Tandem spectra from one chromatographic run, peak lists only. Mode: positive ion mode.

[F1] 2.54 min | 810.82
90.977 13
106.950 3
158.963 8
174.937 2
220.933 10
226.950 14
242.924 5
272.943 7
288.920 100
289.923 5
334.913 4
356.907 6
402.900 10
403.902 2
424.895 3
470.888 2

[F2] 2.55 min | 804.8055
90.977 48
106.950 10
122.924 7
158.963 40
174.937 5
220.933 9
226.950 100
227.954 4
242.924 28
244.922 4
258.898 9
259.915 3
260.897 3
272.943 9
288.920 47
289.924 2
294.937 5
304.894 12
327.049 3
334.913 4
350.890 25
362.925 22
378.898 3
402.901 3
408.918 2
418.878 21
424.894 3
430.912 14
486.866 3
498.901 3

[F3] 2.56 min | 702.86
90.977 7
158.963 11
226.950 100
227.954 4
294.938 4
362.924 11

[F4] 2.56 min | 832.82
158.963 4
220.933 4
226.950 20
242.924 17
272.943 3
288.920 100
289.923 5
304.894 2
356.907 23
362.924 3
378.898 2
408.917 4
424.894 57
425.898 5
492.882 7
560.869 3

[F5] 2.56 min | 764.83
90.977 6
106.951 4
158.963 6
174.938 3
220.933 5
226.950 15
242.924 11
272.943 3
288.920 100
289.923 5
356.907 11
424.894 9

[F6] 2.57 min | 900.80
90.977 7
106.950 5
158.963 6
174.937 3
220.933 3
226.951 25
242.924 19
272.943 4
288.920 100
289.923 5
340.930 2
356.907 20
362.924 3
378.898 2
408.917 3
424.894 43
425.898 4
492.882 3

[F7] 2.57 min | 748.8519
90.977 15
158.963 20
226.951 100
227.954 3
242.924 3
272.943 41
273.945 7
288.920 3
340.930 12
341.931 2
362.925 2
408.917 7

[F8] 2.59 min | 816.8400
90.977 11
122.924 3
158.963 14
226.950 100
227.954 3
242.924 5
272.943 35
273.945 6
274.941 3
288.920 3
294.937 2
340.930 13
362.924 6
408.918 12
409.919 3

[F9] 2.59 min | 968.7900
158.963 4
220.933 3
226.950 19
242.924 15
272.943 2
288.920 63
289.923 3
356.907 20
362.924 7
378.899 5
408.918 6
424.894 100
425.897 8
430.912 5
446.887 2
492.882 26
493.887 2
560.870 10
628.858 3

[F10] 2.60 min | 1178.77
226.950 44
242.924 3
294.937 5
362.924 52
363.927 3
430.912 100
431.914 7
498.899 41
499.902 4
566.887 34
567.892 3
634.878 16
702.864 11
770.852 8
838.836 6
906.822 6
974.807 3
1042.793 3

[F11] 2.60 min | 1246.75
90.977 13
106.950 2
122.924 2
158.963 18
174.937 3
226.950 70
242.924 7
294.937 8
362.924 63
363.928 4
430.911 100
431.914 7
498.836 3
498.899 28
566.825 2
566.891 16
634.890 5
702.856 2

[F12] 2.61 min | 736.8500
122.924 2
158.963 32
174.937 2
226.950 100
227.954 4
242.924 12
258.898 7
260.896 3
294.937 8
362.924 42
363.929 3
430.912 45
431.915 3
498.899 12
566.893 7
634.807 2

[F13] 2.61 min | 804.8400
122.924 3
158.963 31
174.937 3
226.950 100
227.954 4
242.924 21
244.923 3
258.898 10
260.896 3
288.920 3
294.937 8
310.911 2
362.924 42
363.928 2
378.898 6
394.871 2
430.853 3
430.911 56
431.914 4
464.805 2
498.835 3
498.899 20
504.855 3
532.740 6
566.822 3
566.895 14
572.842 5
600.729 6
618.837 2
634.804 4
634.878 6
640.829 2
702.801 3
702.865 3
770.783 4

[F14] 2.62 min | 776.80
90.977 17
158.963 13
164.919 2
226.950 12
232.906 15
300.894 100
301.897 3
368.881 90
369.884 4
370.880 2
436.811 3
436.868 53
437.870 3
504.855 9

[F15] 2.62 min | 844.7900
90.977 23
158.963 18
226.950 17
232.907 9
300.894 79
301.896 3
368.881 100
369.884 4
436.868 88
437.871 6
438.868 2
504.793 3
504.856 27
572.851 2

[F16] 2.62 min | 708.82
90.977 10
158.963 8
164.919 2
226.951 5
232.907 21
300.894 100
301.897 4
368.881 62
369.883 3
436.808 2
436.867 22

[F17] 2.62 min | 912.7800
90.977 20
106.950 2
122.925 3
158.963 18
226.950 19
232.906 5
300.894 48
368.881 75
369.882 3
436.868 100
437.871 6
504.793 4
504.856 47
505.860 4
572.850 8

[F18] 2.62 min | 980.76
90.977 20
106.950 4
122.924 5
158.963 21
226.950 22
232.906 3
300.894 32
368.881 57
436.868 100
437.871 5
504.793 6
504.855 68
505.858 6
506.855 2
572.777 4
572.850 21

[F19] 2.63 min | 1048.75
90.977 21
106.951 6
122.924 13
158.963 19
174.937 3
226.950 24
232.907 2
242.924 4
300.893 18
368.881 39
436.868 94
437.872 6
504.794 8
504.856 100
505.859 7
506.854 2
572.848 49
573.844 4
640.755 3
640.831 6

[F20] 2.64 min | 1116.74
90.977 16
106.951 12
122.924 19
124.922 3
158.963 18
174.938 4
226.951 24
242.925 5
300.894 14
368.881 28
436.814 3
436.868 72
504.793 7
504.855 100
505.857 7
572.848 64
573.843 4
640.754 5
640.829 14

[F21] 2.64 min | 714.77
90.977 20
106.951 2
158.963 9
226.950 7
306.850 26
374.837 100
375.839 3
376.834 5
442.824 94
443.827 4
444.823 5
510.812 19

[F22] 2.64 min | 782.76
90.977 20
106.951 2
158.964 15
226.951 11
306.849 14
374.837 63
375.838 2
376.835 2
442.824 100
443.826 5
444.821 4
510.812 42
511.812 4
578.802 5

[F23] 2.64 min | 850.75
90.977 32
122.925 3
158.963 23
226.950 22
306.850 9
374.837 41
442.824 100
443.827 5
444.824 5
510.812 86
511.816 6
578.803 20

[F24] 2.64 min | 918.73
90.977 25
106.951 3
122.924 3
158.963 22
226.951 21
306.850 4
374.837 20
442.824 71
443.827 2
444.821 3
510.812 100
511.811 5
512.811 4
578.800 45
579.800 3
646.792 7

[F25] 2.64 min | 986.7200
90.977 19
106.951 3
122.925 3
158.963 18
226.950 20
242.924 2
306.851 2
374.836 11
442.824 49
444.824 2
510.811 100
511.816 6
512.814 4
578.800 65
579.801 5
580.799 4
646.790 21

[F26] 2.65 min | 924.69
90.977 46
106.951 21
122.924 7
158.963 32
174.937 9
226.950 38
242.924 29
244.924 2
362.925 5
378.899 3
446.888 4
448.781 10
516.768 57
584.755 100
585.756 5
586.753 4
652.743 32

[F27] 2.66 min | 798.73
90.977 11
106.951 12
122.924 14
158.963 8
174.937 4
226.951 5
242.925 6
306.849 3
322.824 22
374.837 18
390.811 79
391.814 3
392.809 5
442.825 25
458.798 100
459.803 6
460.795 7
510.812 14
526.786 33

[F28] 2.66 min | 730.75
90.977 7
106.951 8
122.924 10
158.964 4
174.937 2
226.951 3
306.850 6
322.824 35
374.838 22
390.811 100
391.812 2
392.810 5
412.803 5
442.825 19
458.798 70
459.803 3
460.796 5
480.790 4
510.814 5
526.786 13

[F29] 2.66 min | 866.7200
90.977 23
92.039 3
106.950 21
122.924 19
124.923 4
158.963 14
174.937 8
226.951 12
242.924 11
322.823 12
374.836 12
390.811 57
442.824 34
458.798 100
459.804 4
460.796 6
480.788 2
510.812 29
526.706 3
526.785 73
527.789 2
528.785 5
548.779 5
578.799 8
594.775 9

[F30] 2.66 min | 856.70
90.977 88
106.951 49
122.924 13
158.963 58
161.160 2
174.938 25
226.951 85
227.954 3
242.924 100
242.949 4
243.928 3
244.924 9
263.893 2
297.176 2
303.174 3
310.912 4
312.913 2
362.926 13
378.839 3
378.898 17
446.826 4
448.778 18
516.768 82
518.767 3
538.760 9
584.669 4
584.756 66
586.757 3
606.746 10
652.738 5

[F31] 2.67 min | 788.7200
90.977 44
106.951 28
108.949 3
122.924 10
158.963 28
174.937 18
226.950 65
242.924 100
243.925 5
244.923 13
310.911 5
362.925 7
378.839 3
378.898 11
430.913 2
448.778 9
516.768 25
538.762 13
584.758 10
606.746 3

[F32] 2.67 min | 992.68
90.977 54
106.950 34
122.924 20
158.963 53
174.937 23
226.950 100
227.954 4
242.924 98
243.928 4
244.923 10
294.938 6
310.911 15
362.925 30
378.898 36
379.904 4
380.896 7
430.855 2
430.911 17
446.827 3
446.885 17
448.885 4
516.768 17
538.761 7
584.755 51
606.746 19
652.743 29
674.735 19
696.721 4
720.731 7
742.726 4

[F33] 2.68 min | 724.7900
90.977 8
106.951 6
122.924 6
158.964 6
174.937 4
180.893 4
226.951 5
232.907 5
242.924 5
248.881 41
300.894 25
316.868 100
317.869 3
318.865 4
322.885 8
338.859 17
368.881 17
384.855 39
385.861 2
386.854 2
390.874 3
406.846 5
436.867 5
452.842 14
458.858 3
474.833 4

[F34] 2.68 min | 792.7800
90.977 14
106.951 12
122.924 10
158.963 10
174.938 5
180.894 3
226.950 11
232.906 4
242.924 9
248.881 26
300.894 27
316.868 100
317.870 3
318.865 5
322.885 7
338.859 13
368.881 23
384.855 53
385.862 3
386.852 2
390.872 3
406.845 7
436.868 16
452.842 33
458.859 4
474.835 6
504.856 3
520.830 4
542.822 2

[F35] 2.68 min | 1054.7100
90.977 46
106.951 30
122.924 34
124.923 3
158.963 45
174.938 15
226.950 72
242.924 39
258.899 5
304.895 6
362.926 7
374.838 9
424.894 3
440.869 2
442.824 33
464.814 10
510.812 100
511.816 3
532.804 38
572.837 2
578.799 99
579.802 8
580.799 6
600.791 57
600.883 3
622.781 9
640.830 2
646.788 53
647.787 3
668.777 46
690.779 10
714.775 11
736.764 9

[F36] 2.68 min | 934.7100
90.977 70
92.047 5
106.951 60
122.924 57
124.922 11
158.963 50
174.937 33
190.912 4
226.951 71
242.924 56
255.977 5
322.886 28
390.811 39
390.872 28
412.801 10
442.825 27
458.798 92
458.860 54
460.796 5
464.814 13
480.789 29
510.810 36
526.784 100
526.849 53
527.786 6
528.780 4
532.803 27
548.778 63
550.771 5
570.767 6
578.800 19
594.761 32
600.788 14
616.765 37
638.756 4
684.752 4

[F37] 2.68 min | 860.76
90.977 27
106.951 20
122.924 18
124.922 3
158.963 24
174.937 11
226.950 25
232.906 4
242.924 19
248.880 16
300.894 30
316.868 100
317.871 3
318.866 3
322.884 8
338.859 17
368.881 34
384.855 84
385.860 3
386.851 3
390.871 7
406.846 8
436.868 32
452.842 65
453.849 6
454.841 4
458.860 10
474.833 15
504.856 9
520.830 16
526.845 6
542.820 8

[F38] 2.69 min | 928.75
90.977 34
92.039 4
106.951 26
122.924 25
124.922 4
158.963 31
174.938 17
226.951 44
242.924 32
244.924 4
248.881 11
258.898 8
300.894 22
316.868 80
318.864 2
322.884 7
338.859 14
368.881 39
384.855 77
385.859 4
390.873 7
406.846 11
436.868 54
452.842 100
453.851 8
454.841 5
458.859 22
474.833 23
504.855 24
520.830 42
521.835 5
526.847 20
542.822 29
572.841 5
588.820 8
594.830 5

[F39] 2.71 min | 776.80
90.977 18
106.950 7
122.924 9
158.963 13
174.937 5
216.922 3
226.950 20
232.895 9
232.907 8
242.924 16
254.897 5
300.894 100
322.885 59
362.924 3
368.881 95
369.883 4
390.872 35
436.868 56
437.869 4
458.859 41
504.857 8
526.849 9

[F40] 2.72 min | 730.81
80.948 11
90.977 94
96.922 15
106.951 40
112.896 17
114.893 12
122.924 44
124.922 6
158.964 65
174.937 22
216.922 11
219.082 6
226.951 76
242.924 22
254.898 6
255.976 13
316.867 11
322.825 26
322.885 100
332.843 12
344.812 7
374.835 18
390.810 63
390.872 39
396.828 24
412.803 75
439.143 5
442.820 11
458.797 46
458.860 33
464.816 29
480.790 71
502.782 20
519.068 5
526.783 11
548.776 14

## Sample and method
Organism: Nostoc punctiforme
Acquired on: Q Exactive
Study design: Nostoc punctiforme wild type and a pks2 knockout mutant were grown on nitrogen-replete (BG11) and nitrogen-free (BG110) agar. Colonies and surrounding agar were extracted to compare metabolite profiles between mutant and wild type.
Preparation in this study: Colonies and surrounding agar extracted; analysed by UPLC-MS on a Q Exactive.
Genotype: pks2 knockout
Strain: ATCC 29133 (PCC 73102)
Extract: agar surrounding colonies
Title: Nostoc punctiforme ATCC 29133
